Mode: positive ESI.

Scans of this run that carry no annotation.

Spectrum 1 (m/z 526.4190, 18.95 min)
327.202 100; 226.951 36; 242.928 17; 330.791 16; 320.942 15; 342.951 15; 364.907 15; 467.809 15; 256.965 15; 398.851 15

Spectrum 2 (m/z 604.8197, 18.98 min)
226.951 100; 536.848 86; 288.926 49; 426.801 41; 398.894 36; 198.957 35; 536.744 35; 288.921 34; 460.926 31; 194.940 30

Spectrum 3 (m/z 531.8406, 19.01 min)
336.803 100; 489.807 92; 318.793 69; 426.800 57; 400.966 40; 332.833 36; 254.980 35; 226.957 31; 330.814 31; 381.806 31

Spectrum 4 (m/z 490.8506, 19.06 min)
288.924 100; 471.793 66; 226.947 53; 362.864 27; 220.939 27; 388.920 27; 352.898 22; 422.881 21; 216.926 19; 371.865 19

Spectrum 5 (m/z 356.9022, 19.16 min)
220.935 100; 322.313 22; 288.935 21; 338.334 21; 200.953 17; 259.062 16; 222.919 15; 329.026 14; 309.868 13; 282.274 13

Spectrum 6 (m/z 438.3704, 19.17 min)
239.151 100; 300.896 43; 240.152 38; 239.171 37; 232.910 31; 379.915 27; 409.921 27; 371.180 26; 409.935 25; 325.843 23

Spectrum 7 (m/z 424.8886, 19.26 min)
288.923 100; 239.149 94; 220.945 48; 331.921 43; 220.935 43; 317.909 25; 266.974 23; 239.185 20; 300.896 19; 268.902 19

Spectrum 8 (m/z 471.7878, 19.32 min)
294.919 100; 200.949 45; 284.182 44; 238.918 42; 226.890 40; 294.963 40; 469.373 39; 336.931 36; 336.922 36; 357.145 36

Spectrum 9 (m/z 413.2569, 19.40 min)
278.897 100; 322.909 86; 346.940 86; 245.132 79; 358.885 77; 411.366 77; 394.908 65; 231.041 63; 314.903 63; 356.898 63

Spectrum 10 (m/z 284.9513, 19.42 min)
251.206 100; 244.904 87; 251.189 82; 200.045 72; 254.978 72; 283.239 72; 213.955 70; 233.201 65; 262.981 65; 252.126 62

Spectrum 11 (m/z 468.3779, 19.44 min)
283.174 100; 262.925 34; 220.926 24; 435.264 24; 435.301 22; 284.171 20; 239.149 18; 262.937 17; 294.919 17; 204.924 16

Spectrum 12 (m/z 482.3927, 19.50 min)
283.175 100; 226.956 14; 284.171 11; 346.885 11; 284.183 9; 346.923 9; 322.904 9; 283.216 8; 300.896 8; 231.863 8

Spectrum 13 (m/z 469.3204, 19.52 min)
283.174 100; 294.921 63; 284.178 57; 262.925 40; 428.801 35; 355.904 32; 266.943 31; 218.862 30; 396.804 30; 453.783 29

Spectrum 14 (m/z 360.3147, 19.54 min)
331.926 100; 226.949 46; 360.319 35; 245.083 28; 284.141 27; 275.207 27; 279.864 27; 224.992 26; 251.029 25; 344.887 25

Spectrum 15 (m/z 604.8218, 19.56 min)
226.952 100; 232.911 30; 198.958 26; 288.927 23; 537.842 20; 242.926 20; 295.948 19; 256.964 18; 467.928 18; 469.824 17

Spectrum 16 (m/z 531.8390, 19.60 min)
489.806 100; 471.791 74; 226.950 42; 426.809 41; 453.824 36; 334.874 34; 329.214 32; 381.791 30; 398.896 30; 329.244 27

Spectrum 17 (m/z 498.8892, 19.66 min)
226.952 100; 284.177 17; 431.840 17; 430.835 17; 306.852 15; 253.945 14; 227.948 13; 294.877 12; 471.782 11; 294.889 11

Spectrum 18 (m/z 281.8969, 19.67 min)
280.098 100; 250.183 24; 249.181 14; 228.942 13; 231.176 13; 197.027 12; 200.032 12; 195.047 12; 201.046 12; 202.052 12

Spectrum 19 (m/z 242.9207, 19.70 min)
226.180 100; 226.192 32; 226.100 27; 212.938 26; 210.152 23; 218.118 23; 212.924 21; 241.157 20; 196.186 18; 196.913 18

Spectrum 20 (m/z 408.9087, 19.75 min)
195.123 100; 195.135 34; 226.954 22; 272.974 22; 280.912 16; 316.088 15; 223.067 14; 272.943 13; 281.187 12; 376.083 12

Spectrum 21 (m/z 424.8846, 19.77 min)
239.148 100; 220.938 84; 288.922 64; 331.924 38; 356.912 24; 239.168 23; 290.933 23; 240.150 21; 245.117 21; 222.930 19

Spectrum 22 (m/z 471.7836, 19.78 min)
200.952 100; 336.930 75; 294.927 67; 218.868 65; 305.929 52; 469.363 49; 285.179 39; 355.914 35; 226.949 33; 336.861 31

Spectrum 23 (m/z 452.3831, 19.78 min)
239.149 100; 286.921 19; 286.953 15; 198.951 14; 246.948 14; 248.877 14; 245.899 11; 197.890 10; 325.064 10; 354.915 10

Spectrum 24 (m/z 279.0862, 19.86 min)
201.045 100; 219.057 83; 238.046 23; 197.132 16; 201.073 15; 203.008 13; 219.141 13; 194.983 11; 205.029 11; 220.978 11

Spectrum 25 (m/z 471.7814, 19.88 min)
469.330 100; 200.956 54; 294.942 42; 294.919 40; 336.860 31; 220.941 28; 283.172 27; 329.174 25; 336.924 24; 345.740 23

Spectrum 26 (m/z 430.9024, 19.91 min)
226.952 100; 316.870 11; 368.885 11; 294.878 9; 320.931 8; 415.244 8; 244.902 7; 318.985 6; 295.169 6; 415.258 6

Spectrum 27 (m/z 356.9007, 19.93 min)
220.935 100; 355.287 25; 310.855 24; 210.976 23; 288.926 20; 303.303 18; 222.881 15; 289.927 14; 240.962 14; 289.058 14

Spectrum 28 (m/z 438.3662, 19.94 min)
239.148 100; 306.143 18; 300.894 17; 371.156 14; 232.916 14; 382.960 13; 304.893 12; 381.949 12; 319.141 10; 236.977 10

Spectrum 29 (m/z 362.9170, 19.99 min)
226.952 100; 281.953 51; 207.874 31; 294.877 31; 348.207 27; 204.024 23; 226.190 23; 245.004 21; 282.915 21; 211.044 21

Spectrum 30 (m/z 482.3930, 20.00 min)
283.176 100; 195.123 25; 226.964 16; 239.148 16; 334.958 15; 278.903 13; 393.334 13; 222.987 11; 200.946 11; 281.007 11

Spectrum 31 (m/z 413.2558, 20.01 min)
301.147 100; 344.890 89; 384.048 81; 317.841 72; 328.929 68; 354.995 66; 206.947 64; 256.910 64; 204.946 62; 390.955 62

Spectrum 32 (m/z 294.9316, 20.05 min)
226.953 100; 226.942 79; 208.885 22; 239.858 21; 252.897 21; 258.180 21; 222.122 20; 250.057 20; 234.922 20; 279.227 20

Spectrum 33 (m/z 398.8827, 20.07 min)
262.921 100; 194.942 40; 331.926 32; 194.945 29; 305.930 23; 303.929 21; 194.937 20; 311.889 18; 317.936 17; 314.194 15

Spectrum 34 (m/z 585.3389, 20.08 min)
226.949 100; 585.342 25; 416.843 22; 456.843 22; 371.223 19; 382.923 19; 515.870 17; 404.897 17; 482.872 17; 228.949 16

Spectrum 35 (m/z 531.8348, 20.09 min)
226.953 100; 336.801 74; 489.805 66; 312.804 51; 220.939 49; 363.793 46; 226.925 38; 424.802 35; 200.948 34; 330.814 34
